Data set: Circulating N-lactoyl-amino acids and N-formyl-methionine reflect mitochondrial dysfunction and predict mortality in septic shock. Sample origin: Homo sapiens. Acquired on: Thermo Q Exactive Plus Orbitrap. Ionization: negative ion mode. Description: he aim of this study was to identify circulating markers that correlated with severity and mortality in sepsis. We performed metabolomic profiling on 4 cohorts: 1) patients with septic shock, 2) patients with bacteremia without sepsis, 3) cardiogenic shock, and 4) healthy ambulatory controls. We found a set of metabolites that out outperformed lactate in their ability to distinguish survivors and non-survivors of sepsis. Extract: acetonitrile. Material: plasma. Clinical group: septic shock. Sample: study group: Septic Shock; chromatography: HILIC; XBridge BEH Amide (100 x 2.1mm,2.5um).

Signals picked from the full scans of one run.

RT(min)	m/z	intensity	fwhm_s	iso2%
5.04	389.109	3.5e5	6	-
5.04	203.067	3.2e5	5	-
5.04	223.057	3.1e5	16	-
5.04	366.151	3.0e5	6	-
5.04	353.157	2.9e5	5	-
5.04	217.048	2.9e5	7	-
5.04	231.099	2.8e5	5	-
5.04	210.089	2.5e5	5	-
5.04	283.068	2.3e5	5	-
5.04	353.120	2.2e5	8	-
5.04	173.046	2.1e5	5	-
5.04	372.097	2.0e5	9	-
5.04	201.077	1.9e5	6	-
5.04	293.176	1.9e5	16	-
5.04	309.088	1.9e5	6	-
5.04	215.048	1.7e5	7	-
5.04	115.053	1.7e5	5	-
5.04	332.166	1.6e5	8	-
5.04	81.953	1.2e5	3	-
5.04	316.134	9.1e4	8	-
5.04	312.086	8.2e4	7	-
5.04	253.081	7.9e4	5	-
5.06	360.131	8.0e5	7	-
5.06	132.067	7.3e5	6	-
5.06	222.047	6.4e5	16	-
5.06	132.038	6.1e5	5	-
5.06	364.162	5.0e5	8	-
5.06	201.113	4.5e5	5	-
5.06	176.039	3.0e5	6	-
5.06	264.073	3.0e5	9	-
5.06	296.135	2.9e5	8	-
5.06	73.018	2.0e5	13	-
5.06	172.098	1.8e5	14	-
5.06	292.140	1.7e5	15	-
5.06	213.125	1.6e5	6	-
5.06	225.055	1.5e5	16	-
5.06	127.007	1.4e5	7	-
5.06	204.088	1.0e5	12	-
5.06	246.981	9.9e4	7	-
5.06	340.071	8.5e4	6	-
5.08	184.098	8.8e5	10	-
5.08	364.137	6.3e5	12	-
5.08	272.098	5.8e5	12	-
5.08	127.001	4.7e5	15	-
5.08	321.080	3.9e5	16	-
5.08	156.027	3.1e5	14	-
5.08	84.009	3.0e5	10	-
5.08	161.038	2.8e5	6	-
5.08	189.077	2.7e5	7	-
5.08	110.045	2.6e5	12	-
5.08	92.031	2.6e5	10	-
5.08	118.037	1.9e5	6	-
5.08	89.034	1.8e5	12	-
5.08	303.112	1.6e5	10	-
5.08	219.046	1.6e5	8	-
5.08	357.104	1.6e5	8	-
5.08	99.028	1.3e5	14	-
5.08	201.088	1.3e5	8	-
5.08	306.087	8.0e4	9	-
5.08	192.088	7.6e4	8	-
5.08	125.900	7.3e4	12	-
5.10	99.009	9.2e5	7	-
5.10	543.281	6.9e5	5	-
5.10	145.062	6.7e5	7	-
5.10	91.029	6.1e5	13	-
5.10	89.027	6.0e5	10	-
5.10	401.698	5.5e5	7	-
5.10	129.019	5.1e5	27	-
5.10	185.067	5.1e5	12	-
5.10	113.021	4.3e5	10	-
5.10	313.115	4.1e5	8	-
5.10	407.096	3.9e5	12	-
5.10	325.125	3.7e5	6	-
5.10	117.033	3.2e5	12	-
5.10	278.118	3.0e5	12	-
5.10	143.029	2.9e5	9	-
5.10	191.056	2.8e5	19	-
5.10	491.729	2.6e5	6	-
5.10	485.167	2.6e5	7	-
5.10	200.953	2.5e5	5	-
5.10	318.114	2.3e5	7	-
5.10	370.182	2.0e5	8	-
5.10	96.009	1.7e5	91	-
5.10	179.029	1.7e5	7	-
5.10	123.961	1.6e5	8	-
5.10	494.740	1.5e5	5	-
5.10	127.051	1.4e5	13	-
5.10	72.994	1.2e5	10	-
5.10	159.030	1.2e5	10	-
5.10	268.068	1.2e5	9	-
5.10	255.072	1.2e5	9	-
5.10	193.035	1.1e5	12	-
5.10	441.123	1.1e5	8	-
5.12	325.135	8.9e5	5	-
5.12	312.094	6.3e5	7	-
5.12	179.094	4.6e5	8	-
5.12	311.666	3.8e5	7	-
5.12	178.975	3.6e5	7	-
5.12	401.076	3.6e5	13	-
5.12	237.092	3.4e5	13	-
5.12	219.034	3.0e5	15	-
5.12	119.039	2.9e5	8	-
5.12	101.028	2.7e5	8	-
5.12	249.062	2.4e5	5	-
5.12	307.084	2.4e5	12	-
5.12	331.146	2.1e5	5	-
5.12	404.708	1.8e5	10	-
5.12	314.092	1.7e5	8	-
5.12	128.005	1.7e5	13	-
5.12	277.087	1.5e5	9	-
5.12	86.025	1.4e5	41	-
5.12	214.927	1.3e5	9	-
5.12	119.045	1.2e5	14	-
5.12	274.105	1.0e5	7	-
5.12	86.970	9.2e4	8	-
5.14	112.017	7.3e5	8	-
5.14	311.110	6.9e5	6	-
5.14	171.066	6.5e5	6	-
5.14	89.022	5.8e5	10	-
5.14	185.068	5.6e5	12	-
5.14	342.123	4.0e5	5	-
5.14	88.040	3.9e5	6	-
5.14	101.021	3.5e5	12	-
5.14	219.064	3.4e5	5	-
5.14	71.012	2.4e5	9	-
5.14	215.056	2.3e5	13	-
5.14	207.051	2.2e5	15	-
5.14	134.977	1.9e5	12	-
5.14	184.992	1.7e5	7	-
5.14	76.028	1.6e5	7	-
5.14	70.994	1.5e5	7	-
5.14	160.977	1.1e5	7	-
5.16	104.035	8.4e5	12	-
5.16	148.052	8.0e5	12	-
5.16	103.040	7.8e5	21	-
5.16	122.045	6.7e5	13	-
5.16	107.035	6.7e5	12	-
5.16	202.120	5.8e5	7	-
5.16	76.040	5.6e5	12	-
5.16	356.099	4.8e5	5	-
5.16	231.082	4.8e5	12	-
5.16	378.151	4.6e5	14	-
5.16	416.112	4.0e5	6	-
5.16	77.016	3.4e5	14	-
5.16	159.077	3.3e5	5	-
5.16	201.038	3.2e5	12	-
5.16	377.145	2.6e5	6	-
5.16	267.079	2.5e5	13	-
5.16	91.004	2.5e5	12	-
5.16	111.009	2.5e5	15	-
5.16	86.052	2.3e5	13	-
5.16	546.172	2.3e5	17	-
5.16	153.059	2.2e5	10	-
5.16	133.014	2.2e5	15	-
5.16	171.027	2.0e5	15	-
5.16	335.129	1.8e5	7	-
5.16	172.073	1.5e5	13	-
5.16	226.083	1.4e5	16	-
5.16	86.001	1.4e5	9	-
5.16	205.052	1.4e5	16	-
5.16	109.041	1.3e5	33	-
5.16	151.059	1.3e5	7	-
5.16	127.076	8.8e4	8	-
5.18	244.094	8.1e5	13	-
5.18	117.019	7.8e5	17	-
5.18	99.045	6.9e5	10	-
5.18	434.021	6.8e5	3	-
5.18	102.046	4.7e5	12	-
5.18	115.029	4.6e5	12	-
5.18	329.109	4.4e5	12	-
5.18	81.035	4.2e5	12	-
5.18	467.959	3.9e5	3	-
5.18	120.057	3.6e5	12	-
5.18	94.039	3.6e5	12	-
5.18	152.056	3.1e5	6	-
5.18	104.062	3.0e5	12	-
5.18	559.209	3.0e5	15	-
5.18	370.156	3.0e5	10	-
5.18	187.098	2.7e5	11	-
5.18	169.070	2.4e5	8	-
5.18	412.040	2.4e5	3	-
5.18	227.079	2.4e5	12	-
5.18	120.045	2.1e5	12	-
5.18	215.092	1.6e5	6	-
5.18	552.192	1.6e5	15	-
5.18	341.109	1.5e5	14	-
5.18	210.071	1.5e5	7	-
5.18	91.059	1.4e5	10	-
5.18	110.025	1.4e5	16	-
5.18	327.101	1.3e5	19	-
5.18	243.055	1.0e5	15	-
5.18	387.122	1.0e5	9	-
5.18	156.012	8.5e4	21	-
5.20	553.189	6.0e5	16	-
5.20	547.169	5.8e5	16	-
5.20	261.059	5.2e5	14	-
5.20	243.124	3.8e5	8	-
5.20	271.067	2.6e5	14	-
5.20	425.141	2.3e5	5	-
5.20	183.061	1.7e5	12	-
